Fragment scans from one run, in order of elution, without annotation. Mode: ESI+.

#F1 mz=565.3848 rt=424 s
strong (>30%): 556.8940 557.3989 559.8751
medium (5-30%): 133.0835 177.1138 221.1358 233.0678 249.0774 285.2740 291.2021 333.1858 340.3162 377.2149 458.7824 530.3677 557.8999 559.3751 563.3870

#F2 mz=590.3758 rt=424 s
strong (>30%): 133.0807 578.9047 587.4187 587.9236 588.4238
medium (5-30%): 144.0757 235.0541 262.1984 337.0991 338.1039 365.1286 366.1359 377.1883 417.1696 471.7979 480.8143 579.4095 579.9109

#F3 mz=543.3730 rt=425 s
strong (>30%): 133.0850 534.8843 535.3848 535.8827
medium (5-30%): 102.0812 131.0684 285.2794 292.7309 337.0996 371.7854 428.7530 436.7642 467.3498 507.4963 510.0044 537.3572 537.8617 541.4504

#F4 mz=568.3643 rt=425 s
strong (>30%): 557.3947 559.8823 565.4056 565.9084 566.4126
medium (5-30%): 133.0882 177.1106 274.1751 309.6990 319.2427 320.1954 333.1877 429.1277 507.2690 539.4999 556.8979 557.8915 559.3738

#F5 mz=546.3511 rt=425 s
strong (>30%): 534.8815 535.3824 537.3649 543.3936 543.8976 544.3958
medium (5-30%): 133.0838 177.1109 283.7425 285.2669 337.1011 428.7654 526.3677 527.3717 535.8887 537.8591 538.3556 544.3388

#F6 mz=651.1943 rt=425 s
strong (>30%): 337.1028 338.1050
medium (5-30%): 102.0692 339.1071 648.4703
weak (<5%): 124.1494 126.0976 134.8486 211.1483 228.1196 243.9364 258.1993 307.1989 334.0350 379.1435 414.2105 422.2569 586.1378

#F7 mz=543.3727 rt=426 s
strong (>30%): 534.8835 535.3828 535.8868
medium (5-30%): 117.0931 133.0842 273.1685 337.1039 436.7750 439.2500 498.4935 509.9928 525.3760 526.8610 536.3851 537.3625 537.8638 538.3615 541.3867

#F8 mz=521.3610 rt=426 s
strong (>30%): 133.0848 512.8686 513.3723 513.8690 515.3477
medium (5-30%): 124.0774 177.1092 333.1953 349.7722 364.7046 377.2182 406.2469 414.7633 417.2404 501.3178 514.3766 515.8560 516.3469

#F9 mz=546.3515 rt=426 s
strong (>30%): 534.8819 535.3795 537.3547 543.3930 543.8939
medium (5-30%): 133.0827 327.2516 337.1060 338.1063 436.7629 439.2443 490.9818 509.3760 528.3688 535.8842 536.3923 537.8593 544.3956

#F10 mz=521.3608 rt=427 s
strong (>30%): 512.8700 513.3696
medium (5-30%): 133.0835 146.0917 177.1103 221.1343 286.2082 317.7090 318.2100 406.2471 414.7604 415.2645 417.7297 513.8704 514.3689 515.3485 515.8470 516.3444

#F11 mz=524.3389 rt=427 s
strong (>30%): 512.8683 513.3735 515.3437 521.3806 521.8864
medium (5-30%): 117.0909 133.0838 177.1107 243.1471 261.1105 276.1661 319.2926 333.1883 513.8716 515.8489 521.2148 522.2120 522.3715

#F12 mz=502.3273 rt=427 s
strong (>30%): 490.8565 491.3578 493.3344 493.8356 499.3692 499.8682 500.3730
medium (5-30%): 133.0846 177.1107 221.1348 333.1889 384.2310 392.7458 393.2539 395.2238 491.8603 492.8574 494.3328

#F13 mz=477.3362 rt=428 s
strong (>30%): 468.8435 469.3437 471.3211
medium (5-30%): 133.0846 177.1093 199.1205 276.1517 362.2223 370.7360 373.2080 373.7092 374.2025 460.3347 469.8467 470.3485 471.8213 472.3259 475.3142

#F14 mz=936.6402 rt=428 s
strong (>30%): 89.0570 131.0685 153.1306 421.2772 470.7493 770.7805 847.1498 919.6463 921.6594 934.5444
medium (5-30%): 205.0796 223.1356 267.2155 285.2763 309.1886 326.2075 355.2069 504.3271

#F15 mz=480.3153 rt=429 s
strong (>30%): 468.8426 469.3444 471.3224 471.8213 477.3566 477.8582
medium (5-30%): 127.1446 133.0860 177.1079 265.1580 285.2778 289.1579 362.2249 373.2083 419.2218 469.8439 472.3211 478.3562

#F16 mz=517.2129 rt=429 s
strong (>30%): 177.0895 201.1093 457.1697
medium (5-30%): 105.0330 111.0414 123.0435 178.0946 202.1116 255.1576 257.0632 273.1663 275.0769 361.0964 379.0983 448.7362 458.1780 499.2382 515.3911

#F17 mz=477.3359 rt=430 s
strong (>30%): 468.8411 469.3438 471.3222 471.8271
medium (5-30%): 102.0713 133.0846 177.1096 197.2269 243.0983 243.1485 285.2853 309.1937 320.1850 357.7483 362.7141 370.7342 373.2208 417.8036

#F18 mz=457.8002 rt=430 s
strong (>30%): 446.8308 447.3298 449.3068 449.8083 455.3462
medium (5-30%): 133.0838 177.1064 199.1341 221.1342 285.2811 351.1936 351.6968 438.3184 438.8199 443.3039 447.8292 450.3037 455.8415

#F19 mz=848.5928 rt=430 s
strong (>30%): 133.0863 285.2733 329.3015 831.6026 832.6121
medium (5-30%): 117.0931 145.1027 177.1126 241.1469 241.2510 249.1562 365.1264 502.3202 534.6074 620.6630 655.4781 698.2705 833.5938

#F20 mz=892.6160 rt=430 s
strong (>30%): 113.0644 125.0973 125.1262 147.0804 201.1102 221.1372 285.2955 332.1957 352.2419 365.1438 417.1660 491.3346 787.5908 836.8294 875.6331 877.6426 889.4562 890.4721

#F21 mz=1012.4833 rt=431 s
strong (>30%): 105.0326 111.0435 129.0536 177.0870 201.1106 255.1581 273.1665 377.1922 495.2655 595.3098 841.4192
medium (5-30%): 112.0478 124.0455 202.1148 256.1553 423.1866 695.3600 996.5195

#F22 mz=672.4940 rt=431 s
strong (>30%): 163.0752 459.2774
medium (5-30%): 105.0331 109.0627 125.0528 149.0545 213.1553 239.0951 330.1406 331.2795 343.1570 355.2183 369.2180 388.1197 415.2456 444.7620 461.2874 670.4976

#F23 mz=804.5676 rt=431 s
strong (>30%): 787.5775 788.5712
medium (5-30%): 131.0730 177.1055 183.1016 211.0618 221.1295 245.1335 251.0457 265.1558 285.2786 309.1862 393.3227 397.2346 435.3820 558.5106 743.5262 789.5870

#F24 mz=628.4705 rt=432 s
strong (>30%): 415.2503
medium (5-30%): 89.0608 155.0829 177.1117 178.1133 180.0822 187.1075 243.1392 283.1479 299.1163 307.1538 315.2873 416.2515 430.3686 437.3406 439.3212 498.2067 563.1058

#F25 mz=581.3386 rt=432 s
strong (>30%): 193.1494 371.2258
medium (5-30%): 109.1021 116.9984 168.0700 177.1127 215.1238 232.0705 266.0987 267.1616 325.1526 327.2713 343.2697 372.2228 417.2389 453.3734 495.2954 579.3475

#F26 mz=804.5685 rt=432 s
strong (>30%): 133.0852 265.1568 787.5787 788.5752
medium (5-30%): 177.1121 221.1394 285.2707 309.1850 329.3027 351.2871 365.1296 371.2298 441.2665 467.2518 591.3484 789.5870 801.5013 802.4886

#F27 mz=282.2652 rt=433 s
strong (>30%): 123.1149 128.1040 135.1126 247.2404 248.2435 265.2490
medium (5-30%): 97.0646 111.1158 114.0899 137.1324 142.1207 149.1307 153.1252 156.1363 167.1404 195.1720 226.2158 266.2539

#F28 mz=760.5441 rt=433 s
strong (>30%): 133.0838 177.1076 743.5488 744.5513
medium (5-30%): 161.1146 221.1329 265.1613 285.2778 310.1906 323.1802 329.2054 329.3054 330.3068 365.1338 397.2480 417.3566 547.3280 745.5476

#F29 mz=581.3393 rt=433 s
strong (>30%): 111.0403 371.2254
medium (5-30%): 101.0614 108.0683 109.0231 239.1461 243.2339 253.1417 267.1667 330.1585 343.2692 372.2283 417.2324 499.8632 521.0277 560.3209 579.3192 579.3851

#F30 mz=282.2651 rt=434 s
strong (>30%): 109.0980 114.0889 123.1128 156.1371 247.2389 265.2498 266.2504
medium (5-30%): 95.0838 128.1035 135.1132 167.1366 177.1600 178.1663 184.1703 195.1701 198.1887 221.2241 248.2450

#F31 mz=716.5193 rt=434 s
strong (>30%): 177.0875 337.1027 699.5247 700.5247
medium (5-30%): 105.0298 125.1306 133.0839 178.0907 251.0457 265.1642 285.2756 329.2999 338.1060 373.3282 467.3091 503.2983 701.5217 713.4493

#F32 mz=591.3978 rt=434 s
strong (>30%): 411.3595
medium (5-30%): 412.3645 412.4202 413.3626 429.3727 589.4267
weak (<5%): 99.0390 107.0846 122.1023 135.0820 143.0824 175.1134 183.1138 185.1302 187.1549 393.3461 430.3675 431.3654

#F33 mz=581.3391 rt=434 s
strong (>30%): 371.2234
medium (5-30%): 111.0356 112.0877 129.0528 163.0866 164.1089 215.1391 249.1874 265.1687 285.2315 287.0948 295.1819 337.1017 366.1299 483.3677 566.4794 570.7842 579.3387

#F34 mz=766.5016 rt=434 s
strong (>30%): 113.0940 191.1761 199.0263 215.0257 221.1365 223.8935 262.2501 273.1041 285.2718 330.2994 424.7857 449.2980 450.3122 471.2585 591.4351 619.3508 762.5828 763.5856

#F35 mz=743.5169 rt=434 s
strong (>30%): 365.1340
medium (5-30%): 117.0887 133.0814 161.1172 163.0764 205.1490 221.1395 235.8107 265.1364 286.2768 349.1812 366.1358 367.1388 394.3169 437.3565 524.3732 644.3777 740.4829

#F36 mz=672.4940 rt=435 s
strong (>30%): 655.4991 656.4982
medium (5-30%): 133.0837 137.0951 177.1124 265.1636 283.1748 285.2764 309.1893 310.1895 329.3011 353.2162 360.1777 459.2747 460.2712 657.4949 669.4084 670.4766

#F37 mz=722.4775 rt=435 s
strong (>30%): 105.0318 125.0460 134.0855 139.1114 177.0927 283.2672 337.1021 346.1376 365.1285 373.2552 427.1204 640.8244 646.8580 718.5536 719.3076 719.5618 720.0455 720.2965

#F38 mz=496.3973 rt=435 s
strong (>30%): 283.1710
medium (5-30%): 116.0841 133.0810 133.0997 143.0741 145.0954 149.1248 177.0895 177.1084 195.1246 221.1388 240.1505 284.1774 285.1786 355.2816 400.0940 416.0740 479.3847

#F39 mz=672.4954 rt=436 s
strong (>30%): 655.4957 656.4991
medium (5-30%): 131.0685 133.0843 177.1105 221.1348 241.2527 265.1624 285.2736 309.1908 329.3021 459.2740 657.5002
weak (<5%): 223.1524 397.2331 398.2437 460.2777 523.4261

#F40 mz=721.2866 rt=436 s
strong (>30%): 337.1121 366.1337 717.5604 718.5673
medium (5-30%): 102.0612 105.0698 113.0559 155.1027 206.1144 243.1143 251.0464 264.2694 306.2068 307.1468 393.2227 395.2808 399.2117 407.3565

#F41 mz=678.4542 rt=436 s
strong (>30%): 337.1035 365.1339
medium (5-30%): 338.1052 366.1369 674.5336
weak (<5%): 149.0641 339.1030 367.1421 478.3329 658.5201 675.5305

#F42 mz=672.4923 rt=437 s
strong (>30%): 133.0830 133.0999 459.2637 655.4952 656.4994
medium (5-30%): 134.0903 135.0798 177.1069 197.2242 211.0908 228.1349 280.9000 285.2779 324.0925 422.2819 520.3793 527.2731 536.5629

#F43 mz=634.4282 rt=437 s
strong (>30%): 99.0371 105.0291 106.0380 149.0909 261.1088 263.1848 285.2250 296.1906 307.2620 308.2735 319.1401 337.0984 409.3012 480.7451 613.4611 631.5080 632.4608 632.9126

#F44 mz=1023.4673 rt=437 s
strong (>30%): 101.0595 105.0372 176.1263 183.0936 201.1160 267.1475 275.0825 307.1784 318.0861 370.0284 471.2415 569.2466 677.3363 715.4122 801.6917 1018.5750 1019.3874 1020.5732

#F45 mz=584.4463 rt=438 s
strong (>30%): 567.4441 568.4484
medium (5-30%): 133.0836 177.1103 221.1366 241.2469 285.2769 329.3021 371.2261 372.2299 569.4461 581.3665 582.3657
weak (<5%): 197.2238 265.1609 286.2781 327.2102 523.4158

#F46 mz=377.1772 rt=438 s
strong (>30%): 105.0321 177.0894
medium (5-30%): 95.0497 97.0625 106.0347 111.0411 119.0699 123.0428 128.0858 178.0945 179.0904 183.1006 239.0182 251.0440 252.0454 317.1187 330.0178 375.2030

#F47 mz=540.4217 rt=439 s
strong (>30%): 523.4191 524.4239
medium (5-30%): 133.0843 177.1107 221.1350 285.2760 327.1986 328.2020 329.3033 525.4250
weak (<5%): 239.1463 241.2491 265.1587 283.1700 284.1722 309.1850 435.3648 479.3881

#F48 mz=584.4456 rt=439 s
strong (>30%): 567.4434 581.3629 582.3646
medium (5-30%): 133.0839 177.1097 221.1352 285.2742 371.2246 568.4498 569.4487
weak (<5%): 134.0880 135.1097 177.0909 329.2953 342.2832 350.1851 479.3927 570.4689

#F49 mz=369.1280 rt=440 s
strong (>30%): 105.0325 106.0373 177.0900 203.0232 257.0671 275.0759 366.1343 367.1418
medium (5-30%): 84.9222 166.9959 174.0663 178.0913 183.1069 185.0098 215.0345 251.0577 308.1258 361.0958

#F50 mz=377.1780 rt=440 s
strong (>30%): 105.0323 177.0890 251.0466
medium (5-30%): 111.0419 115.0198 147.0610 149.0010 152.0598 163.0739 165.0781 169.9932 178.0947 190.0808 191.1761 202.1293 252.0500 269.0582 375.2046

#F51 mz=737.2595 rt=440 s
strong (>30%): 177.0937 251.0426 365.1317 401.2243 445.2358
medium (5-30%): 105.0346 122.1023 166.1322 175.1066 219.0560 245.1335 288.1806 308.1721 337.1042 406.2979 499.1524 687.4844 721.3535

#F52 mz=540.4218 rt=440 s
strong (>30%): 523.4196
medium (5-30%): 133.0847 134.0880 177.1103 221.1329 285.2773 327.1974 328.2034 329.3007 524.4192 525.4298
weak (<5%): 241.2516 283.1724 286.2825 309.1840 330.3043 418.3566 479.3940

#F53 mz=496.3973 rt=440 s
strong (>30%): 283.1734 479.3917 480.3945
medium (5-30%): 133.0851 177.1097 285.2757 481.3979
weak (<5%): 197.2226 221.1352 265.1598 284.1767 286.2815 329.3027 391.3393

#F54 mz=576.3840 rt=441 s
strong (>30%): 111.0431 273.1700 341.2669 401.2146 541.3718 559.3809
medium (5-30%): 101.0568 201.1113 215.1250 269.2115 342.2697 359.2773 365.1287 402.2189 415.2303 542.3771 560.3855 561.3876

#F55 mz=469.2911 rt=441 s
strong (>30%): 171.1409 179.1789 194.0873 195.1218 219.2180 221.1296 241.1531 247.1017 258.2475 285.2149 309.2726 351.1122 386.2341 425.3516 427.0990 450.2379 466.3605 467.2474

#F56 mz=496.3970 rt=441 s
strong (>30%): 479.3921
medium (5-30%): 133.0844 177.1100 197.2223 283.1737 284.1752 285.2758 329.3011 480.3939 481.3966
weak (<5%): 198.2272 221.1379 239.1440 286.2801 391.3352 435.3670

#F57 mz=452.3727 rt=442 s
strong (>30%): 239.1467 435.3660
medium (5-30%): 133.0843 177.1101 241.2498 285.2731 436.3690 437.3704
weak (<5%): 117.0865 195.1198 221.1345 240.1505 251.2064 273.0263 329.3008 347.3137 391.3445 413.3737

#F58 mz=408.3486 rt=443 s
strong (>30%): 195.1214 251.0447 391.3391
medium (5-30%): 133.0838 152.0602 175.0142 177.1084 252.0478 392.3434 393.3443
weak (<5%): 127.1491 134.0878 151.0957 153.0642 196.1199 197.2209 285.2800 347.3158

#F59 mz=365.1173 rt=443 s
strong (>30%): 151.0945 347.3127
medium (5-30%): 105.0331 111.1145 113.1341 123.1171 133.0838 141.1590 152.1003 155.0828 176.1103 203.9934 243.0972 271.2934 284.1178 319.2073 348.3134 349.3058

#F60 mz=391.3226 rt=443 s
strong (>30%): 251.0451
medium (5-30%): 133.0842 151.0934 152.0609 175.0132 177.1089 195.1198 197.1291 215.0252 233.0315 252.0495 253.0499 375.2025
weak (<5%): 153.0656 194.1536 208.9786 308.9893 356.1866

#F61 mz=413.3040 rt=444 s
strong (>30%): 273.0265
medium (5-30%): 173.1284 177.0895 177.1222 253.0491 261.2207 273.1073 274.0298 291.0386 395.2293 397.3032 411.3266 411.3594
weak (<5%): 103.0538 156.1021 216.0297 252.0484 292.0511

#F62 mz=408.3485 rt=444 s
strong (>30%): 251.0443
medium (5-30%): 152.0615 153.0696 195.1207 252.0488 391.3382
weak (<5%): 175.0139 233.0307 234.0463 269.0528 392.3418

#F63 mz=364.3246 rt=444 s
strong (>30%): 151.0953 347.3129
medium (5-30%): 133.0850 134.0902 152.0979 163.0755 165.0817 197.2236 235.0999 243.0977 348.3189
weak (<5%): 105.0278 127.1446 151.1247 157.1247 164.0757 233.1559 241.2146

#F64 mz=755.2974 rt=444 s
strong (>30%): 365.1329
medium (5-30%): 366.1370 367.1384 369.2965
weak (<5%): 164.0805 251.0416 347.3111 365.1894 753.4387

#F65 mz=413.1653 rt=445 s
strong (>30%): 273.0274
medium (5-30%): 105.0346 253.0493 274.0287 291.0402 395.3580 411.3610
weak (<5%): 195.0273 203.1821 203.9906 231.2111 254.0504 274.1664 275.0316 285.0905 287.1183 362.0555 396.3804

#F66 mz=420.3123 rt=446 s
strong (>30%): 171.1360
medium (5-30%): 172.1385
weak (<5%): 96.0602 144.0794 167.1074 173.1363 187.1102 213.2132 215.1044 275.1944 291.2599 328.2214 331.2033 377.2027 393.7209 401.2159 403.3145 417.1882

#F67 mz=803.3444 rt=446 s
strong (>30%): 413.1817
medium (5-30%): 251.0451 252.0484 273.0276 414.1858
weak (<5%): 253.0542 274.0337 391.1987 392.2054 393.2048 415.1896 431.1906

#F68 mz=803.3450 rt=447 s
strong (>30%): 413.1826
medium (5-30%): 251.0440 252.0483 273.0282 414.1860 415.1879
weak (<5%): 274.0329 392.2042 431.1914

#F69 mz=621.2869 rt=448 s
strong (>30%): 105.0329 177.0888 233.0763 417.1904
medium (5-30%): 111.0376 129.0528 173.1232 235.1212 309.2759 395.0357 413.1815 418.1899 464.9910 474.7045 614.9205 617.4601 618.4636 619.4002

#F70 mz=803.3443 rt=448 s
strong (>30%): 413.1826
medium (5-30%): 251.0450 252.0481 391.2025 414.1863
weak (<5%): 273.0262 392.2046 393.2049 415.1897 431.1954

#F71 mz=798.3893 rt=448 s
strong (>30%): 251.0450 391.2021
medium (5-30%): 252.0477 392.2054 413.1831
weak (<5%): 233.0345

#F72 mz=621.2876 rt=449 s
strong (>30%): 105.0328 106.0318 111.0426 177.0905 233.0763 379.2027 399.1741 417.1904
medium (5-30%): 105.0659 146.0910 265.2627 291.1685 301.0727 327.2281 338.0992 343.0193 400.1817 481.1635

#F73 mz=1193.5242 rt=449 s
strong (>30%): 273.0266 413.1828 803.3796
medium (5-30%): 274.0294 414.1868 415.1931 804.3828 805.3849
weak (<5%): 177.0899 201.1089 377.1942 431.1889 434.0689 806.3848

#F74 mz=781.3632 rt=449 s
strong (>30%): 251.0450
medium (5-30%): 252.0473 391.2017
weak (<5%): 153.0685 233.0347 234.0366 253.0529 269.0541 337.1031 392.2016

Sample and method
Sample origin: Homo sapiens
Mass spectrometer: maXis
Study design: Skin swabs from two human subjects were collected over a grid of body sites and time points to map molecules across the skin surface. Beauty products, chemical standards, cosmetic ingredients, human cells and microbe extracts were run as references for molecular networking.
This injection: material: skin swab
Data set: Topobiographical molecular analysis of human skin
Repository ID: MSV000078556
